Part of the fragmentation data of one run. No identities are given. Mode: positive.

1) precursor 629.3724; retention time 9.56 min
150.1371 : 2,
181.0858 : 1,
268.2928 : 3,
312.3248 : 2,
457.3596 : 3,
458.3738 : 3,
609.4103 : 2,
626.6292 : 1,
627.5258 : 3,
629.3696 : 100

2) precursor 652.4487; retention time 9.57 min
439.2005 : 43,
440.2039 : 13,
495.2657 : 100,
496.2637 : 26,
551.3323 : 43,
552.3359 : 16,
607.3870 : 19,
608.3918 : 12,
649.7429 : 20,
650.7375 : 13

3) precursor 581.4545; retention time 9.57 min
264.2686 : 16,
267.2748 : 14,
282.2779 : 41,
300.3259 : 49,
301.2162 : 80,
302.2120 : 14,
303.2269 : 16,
324.3636 : 21,
578.6460 : 100,
579.6356 : 71

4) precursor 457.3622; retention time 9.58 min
282.3176 : 2,
283.3129 : 3,
285.3361 : 2,
300.3246 : 51,
301.3269 : 15,
302.3260 : 3,
338.3690 : 2,
356.3848 : 3,
455.3677 : 2,
457.3608 : 100

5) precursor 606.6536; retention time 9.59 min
267.2725 : 4,
296.3333 : 4,
323.1956 : 2,
323.3330 : 5,
325.2204 : 4,
340.3903 : 3,
352.3959 : 3,
354.3690 : 2,
604.6562 : 4,
606.6531 : 100

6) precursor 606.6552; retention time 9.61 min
267.2667 : 4,
282.3118 : 2,
296.3260 : 3,
298.3084 : 1,
323.3300 : 9,
340.3899 : 1,
352.3921 : 4,
603.5130 : 1,
604.6381 : 3,
606.6567 : 100

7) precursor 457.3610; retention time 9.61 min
131.0833 : 4,
282.3092 : 7,
300.3265 : 100,
301.3285 : 48,
302.3397 : 7,
347.2367 : 5,
356.3994 : 7,
357.3908 : 4,
413.3705 : 4,
457.3613 : 78

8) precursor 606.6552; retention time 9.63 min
267.2668 : 6,
296.3304 : 7,
298.3079 : 3,
323.3313 : 3,
324.3400 : 3,
352.3928 : 5,
590.6489 : 4,
604.6361 : 4,
604.6673 : 4,
606.6552 : 100

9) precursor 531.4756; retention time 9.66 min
171.0928 : 2,
229.1243 : 2,
266.2794 : 3,
284.3286 : 5,
424.8187 : 3,
516.4163 : 2,
528.5456 : 2,
529.3854 : 3,
529.4567 : 20,
531.4759 : 100

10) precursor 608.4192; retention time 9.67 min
267.2688 : 1,
296.3296 : 1,
323.3242 : 1,
324.3448 : 1,
352.3899 : 1,
354.3651 : 1,
590.6507 : 1,
606.6502 : 20,
608.4155 : 100

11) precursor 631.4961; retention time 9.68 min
362.1919 : 5,
418.2518 : 19,
419.2537 : 7,
474.3145 : 100,
475.3191 : 30,
476.3228 : 4,
530.3777 : 67,
531.3815 : 28,
586.4388 : 37,
587.4426 : 17

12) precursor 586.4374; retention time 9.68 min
362.1861 : 20,
363.1905 : 4,
418.2488 : 44,
419.2522 : 10,
474.3126 : 100,
475.3162 : 34,
476.3206 : 5,
530.3753 : 29,
531.3741 : 13,
586.4401 : 10

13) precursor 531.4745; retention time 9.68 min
124.1137 : 6,
135.0808 : 7,
195.1231 : 5,
251.0401 : 5,
284.3318 : 8,
310.2971 : 5,
326.3856 : 5,
402.2373 : 5,
529.4555 : 62,
531.4731 : 100

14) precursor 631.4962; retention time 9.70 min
418.2484 : 20,
419.2560 : 6,
474.3121 : 100,
475.3152 : 34,
530.3777 : 66,
531.3774 : 20,
586.4376 : 33,
587.4346 : 10,
588.4440 : 4,
629.5512 : 7

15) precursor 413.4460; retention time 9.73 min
175.1487 : 5,
255.2909 : 4,
282.3080 : 6,
352.3959 : 5,
368.3881 : 100,
369.3900 : 27,
394.4398 : 5,
410.4656 : 19,
411.3510 : 9,
411.4708 : 39

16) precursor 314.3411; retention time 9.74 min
198.2243 : 4,
212.2359 : 5,
226.2526 : 13,
244.2646 : 5,
254.2801 : 5,
268.2955 : 5,
282.3141 : 100,
283.3172 : 18,
284.3225 : 4,
314.3407 : 15

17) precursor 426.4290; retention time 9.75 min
128.1404 : 6,
144.1383 : 8,
280.2964 : 13,
296.2903 : 44,
297.2991 : 6,
298.3048 : 18,
314.3005 : 8,
368.3839 : 42,
369.3758 : 6,
424.4812 : 100

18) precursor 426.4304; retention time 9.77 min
226.2535 : 11,
280.2979 : 8,
282.3162 : 11,
284.2953 : 8,
296.2956 : 25,
298.3071 : 28,
314.3060 : 7,
338.3728 : 10,
339.3859 : 8,
424.4872 : 100

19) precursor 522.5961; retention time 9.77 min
256.2635 : 2,
268.2970 : 4,
270.3152 : 6,
282.3120 : 5,
284.2942 : 2,
296.3331 : 4,
328.3491 : 3,
506.5363 : 6,
520.5828 : 9,
522.5944 : 100

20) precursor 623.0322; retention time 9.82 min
300.3248 : 40,
393.9674 : 17,
415.9724 : 16,
455.9875 : 31,
475.9895 : 22,
477.9885 : 40,
540.0079 : 96,
558.0162 : 35,
620.7073 : 86,
623.0282 : 100

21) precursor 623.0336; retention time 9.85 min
300.3219 : 24,
393.9708 : 27,
415.9734 : 23,
455.9872 : 22,
475.9903 : 23,
477.9900 : 45,
540.0074 : 96,
558.0176 : 34,
620.7042 : 100,
623.0316 : 92

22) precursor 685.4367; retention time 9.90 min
175.1475 : 3,
307.2598 : 6,
308.2717 : 6,
423.1943 : 3,
573.3173 : 4,
616.5328 : 35,
617.5349 : 15,
629.3738 : 19,
630.3776 : 7,
685.4377 : 100

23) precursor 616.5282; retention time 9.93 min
135.0849 : 2,
301.2142 : 3,
306.3288 : 3,
316.2647 : 3,
323.1951 : 4,
334.2689 : 3,
464.1870 : 2,
478.9385 : 2,
529.4630 : 2,
616.5237 : 100

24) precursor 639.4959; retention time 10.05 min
303.2246 : 9,
337.2730 : 25,
338.2790 : 9,
356.3907 : 16,
357.3949 : 11,
358.4016 : 6,
359.2598 : 16,
636.6948 : 16,
637.7173 : 15,
639.4937 : 100

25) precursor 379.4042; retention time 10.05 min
157.1059 : 12,
165.0456 : 11,
168.0725 : 10,
180.1691 : 11,
183.1134 : 17,
211.1447 : 14,
266.2856 : 11,
336.1278 : 13,
377.1708 : 11,
379.4075 : 100

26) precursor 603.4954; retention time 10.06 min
267.2714 : 1,
323.3313 : 1,
435.3084 : 1,
603.4961 : 100

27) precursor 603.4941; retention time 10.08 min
435.3081 : 1,
603.4965 : 100

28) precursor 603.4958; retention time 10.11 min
111.0446 : 1,
135.1142 : 1,
203.1940 : 1,
219.0618 : 1,
267.2686 : 1,
340.3920 : 1,
435.3011 : 1,
601.4829 : 3,
601.5403 : 3,
603.4952 : 100

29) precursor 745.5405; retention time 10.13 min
247.1313 : 8,
335.2206 : 14,
433.3078 : 100,
434.3115 : 27,
435.3162 : 5,
492.3240 : 7,
657.4493 : 40,
658.4559 : 21,
727.5220 : 6,
745.5395 : 8

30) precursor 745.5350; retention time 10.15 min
335.2164 : 14,
433.3053 : 100,
434.3076 : 28,
492.3164 : 18,
505.3264 : 10,
657.4449 : 32,
658.4547 : 12,
727.5264 : 6,
728.5240 : 6,
745.5429 : 8

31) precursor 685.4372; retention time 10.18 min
685.4363 : 100

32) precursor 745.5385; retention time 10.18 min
433.3054 : 100,
434.3135 : 40,
491.3132 : 11,
492.3195 : 24,
505.3280 : 36,
573.3887 : 10,
616.4445 : 56,
617.4464 : 27,
657.4508 : 11,
745.5375 : 14

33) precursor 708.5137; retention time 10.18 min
439.2019 : 14,
495.2638 : 89,
496.2676 : 25,
551.3254 : 100,
552.3292 : 38,
553.3349 : 8,
607.3884 : 85,
608.3914 : 34,
663.4504 : 57,
664.4545 : 26

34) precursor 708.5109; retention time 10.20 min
439.2018 : 19,
495.2650 : 95,
496.2680 : 29,
551.3277 : 100,
552.3322 : 36,
607.3912 : 80,
608.3942 : 35,
609.3988 : 8,
663.4532 : 49,
664.4558 : 23

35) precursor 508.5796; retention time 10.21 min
208.1760 : 3,
284.3295 : 6,
310.2905 : 3,
356.3874 : 4,
506.5919 : 5,
508.5788 : 100

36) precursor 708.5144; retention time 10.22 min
439.2011 : 23,
495.2634 : 94,
496.2692 : 23,
551.3271 : 100,
552.3325 : 35,
553.3336 : 10,
607.3905 : 71,
608.3939 : 31,
663.4542 : 44,
664.4590 : 20

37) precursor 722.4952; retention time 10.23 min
439.2016 : 11,
495.2643 : 59,
496.2685 : 16,
551.3278 : 52,
552.3339 : 20,
607.3922 : 39,
608.3926 : 15,
663.4533 : 21,
664.4541 : 9,
685.4379 : 100

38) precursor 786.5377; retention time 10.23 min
123.0928 : 20,
124.0890 : 100,
125.0899 : 17,
495.2703 : 24,
496.2697 : 11,
551.3287 : 42,
552.3378 : 10,
607.3895 : 22,
608.3928 : 15,
663.4461 : 14

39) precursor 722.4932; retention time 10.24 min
439.2012 : 7,
495.2654 : 38,
496.2677 : 12,
551.3252 : 36,
552.3298 : 13,
607.3873 : 28,
608.3910 : 10,
663.4458 : 12,
664.4510 : 5,
685.4305 : 100

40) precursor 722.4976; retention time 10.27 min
495.2673 : 14,
496.2686 : 4,
551.3275 : 15,
552.3273 : 6,
607.3907 : 10,
608.3941 : 4,
663.4512 : 5,
664.4526 : 3,
685.4355 : 100,
686.4359 : 5

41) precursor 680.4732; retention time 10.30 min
356.3903 : 9,
439.2069 : 16,
495.2686 : 100,
496.2690 : 29,
551.3319 : 96,
552.3321 : 35,
607.3963 : 77,
608.3972 : 28,
663.4554 : 23,
664.4619 : 8

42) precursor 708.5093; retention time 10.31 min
439.2026 : 19,
495.2639 : 98,
496.2687 : 30,
551.3266 : 100,
552.3325 : 35,
607.3900 : 71,
608.3933 : 27,
609.3954 : 8,
663.4537 : 35,
664.4568 : 15

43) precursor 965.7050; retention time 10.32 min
669.4679 : 33,
685.4585 : 42,
708.4944 : 38,
725.4973 : 83,
726.4948 : 44,
749.4982 : 89,
750.4917 : 54,
837.5852 : 100,
838.5903 : 56,
877.6130 : 31

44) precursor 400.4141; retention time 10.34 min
114.1303 : 6,
217.1531 : 5,
282.3139 : 100,
283.3141 : 24,
284.3264 : 21,
296.3296 : 5,
300.3229 : 5,
344.3528 : 36,
345.3559 : 9,
368.3875 : 5

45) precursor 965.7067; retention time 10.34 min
335.2201 : 25,
685.4528 : 26,
708.4881 : 49,
725.4988 : 100,
726.4976 : 44,
749.4879 : 38,
819.5694 : 34,
837.5770 : 60,
838.5961 : 53,
965.7172 : 26

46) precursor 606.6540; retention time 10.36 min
267.2617 : 4,
268.2730 : 2,
282.3175 : 2,
296.3316 : 2,
323.3295 : 7,
340.3932 : 2,
352.3948 : 3,
590.6656 : 2,
604.6722 : 4,
606.6537 : 100

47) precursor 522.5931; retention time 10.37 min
268.2968 : 4,
270.3146 : 6,
282.3174 : 2,
284.3256 : 2,
296.3329 : 4,
310.3407 : 3,
328.3552 : 4,
506.5622 : 3,
520.5779 : 9,
522.5933 : 100

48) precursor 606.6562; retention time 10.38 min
267.2683 : 7,
296.3319 : 5,
323.3355 : 6,
324.3326 : 4,
338.3720 : 2,
352.3897 : 3,
356.3931 : 3,
591.6627 : 2,
604.6616 : 4,
606.6555 : 100

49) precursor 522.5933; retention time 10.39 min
242.2844 : 2,
268.3025 : 3,
270.3166 : 6,
282.3229 : 2,
296.3341 : 4,
310.3358 : 2,
328.3420 : 3,
356.3821 : 2,
520.5822 : 8,
522.5916 : 100

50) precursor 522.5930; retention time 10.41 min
256.2940 : 3,
268.2968 : 4,
270.3157 : 5,
282.3077 : 5,
284.3297 : 4,
296.3298 : 5,
298.3148 : 4,
519.3611 : 2,
520.5793 : 9,
522.5938 : 100

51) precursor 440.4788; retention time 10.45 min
282.3146 : 100,
283.3197 : 17,
286.3109 : 19,
300.3244 : 12,
323.3314 : 44,
352.3577 : 24,
352.3930 : 19,
370.3661 : 8,
422.4344 : 8,
438.5056 : 25

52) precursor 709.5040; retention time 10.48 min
495.2673 : 45,
496.2673 : 24,
551.3278 : 67,
552.3327 : 14,
607.3883 : 44,
608.3851 : 16,
641.5090 : 100,
642.5165 : 59,
663.4554 : 29,
664.4575 : 14

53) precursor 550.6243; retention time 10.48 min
267.2701 : 25,
268.2726 : 14,
282.3133 : 7,
284.3329 : 6,
296.3304 : 32,
297.3328 : 6,
300.3261 : 7,
356.3941 : 12,
548.6038 : 9,
550.6254 : 100

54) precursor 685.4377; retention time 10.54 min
313.2699 : 5,
615.4933 : 100,
616.5056 : 34,
617.4969 : 7,
685.4348 : 65

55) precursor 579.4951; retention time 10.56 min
267.2649 : 2,
270.3188 : 2,
295.2946 : 2,
296.3282 : 2,
300.3253 : 15,
301.3254 : 5,
324.3596 : 3,
576.6501 : 4,
577.6406 : 3,
579.4949 : 100

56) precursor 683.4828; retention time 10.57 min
133.9775 : 5,
279.1409 : 5,
337.2735 : 6,
356.3898 : 5,
359.2578 : 7,
607.4132 : 5,
615.4982 : 100,
616.4959 : 45,
617.5060 : 6,
680.7289 : 5

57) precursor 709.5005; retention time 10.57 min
495.2644 : 17,
496.2772 : 12,
551.3294 : 14,
552.3182 : 5,
607.3925 : 16,
608.3967 : 8,
641.5134 : 100,
642.5128 : 52,
643.5165 : 11,
663.4490 : 8

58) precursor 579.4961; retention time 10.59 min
267.2666 : 2,
270.3136 : 2,
282.3162 : 2,
295.2958 : 2,
296.3365 : 2,
300.3261 : 12,
301.3294 : 3,
338.3775 : 2,
576.6512 : 2,
579.4948 : 100

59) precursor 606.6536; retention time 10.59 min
267.2674 : 6,
284.3319 : 3,
296.3288 : 2,
323.3282 : 5,
328.3577 : 3,
340.3901 : 2,
352.3929 : 2,
590.6601 : 2,
604.6652 : 4,
606.6553 : 100

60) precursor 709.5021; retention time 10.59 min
495.2643 : 23,
496.2607 : 11,
551.3290 : 19,
552.3345 : 11,
607.3929 : 23,
608.4030 : 10,
641.5110 : 100,
642.5118 : 68,
643.5207 : 11,
664.4569 : 11

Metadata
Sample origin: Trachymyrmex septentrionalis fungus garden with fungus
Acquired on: maXis
Study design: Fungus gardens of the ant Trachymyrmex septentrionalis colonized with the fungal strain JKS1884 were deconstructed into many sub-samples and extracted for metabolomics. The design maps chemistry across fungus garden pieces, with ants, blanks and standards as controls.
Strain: JKS1884
Material: fungus garden
Method: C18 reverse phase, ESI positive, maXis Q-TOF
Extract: dichloromethane-methanol 2:1
Project: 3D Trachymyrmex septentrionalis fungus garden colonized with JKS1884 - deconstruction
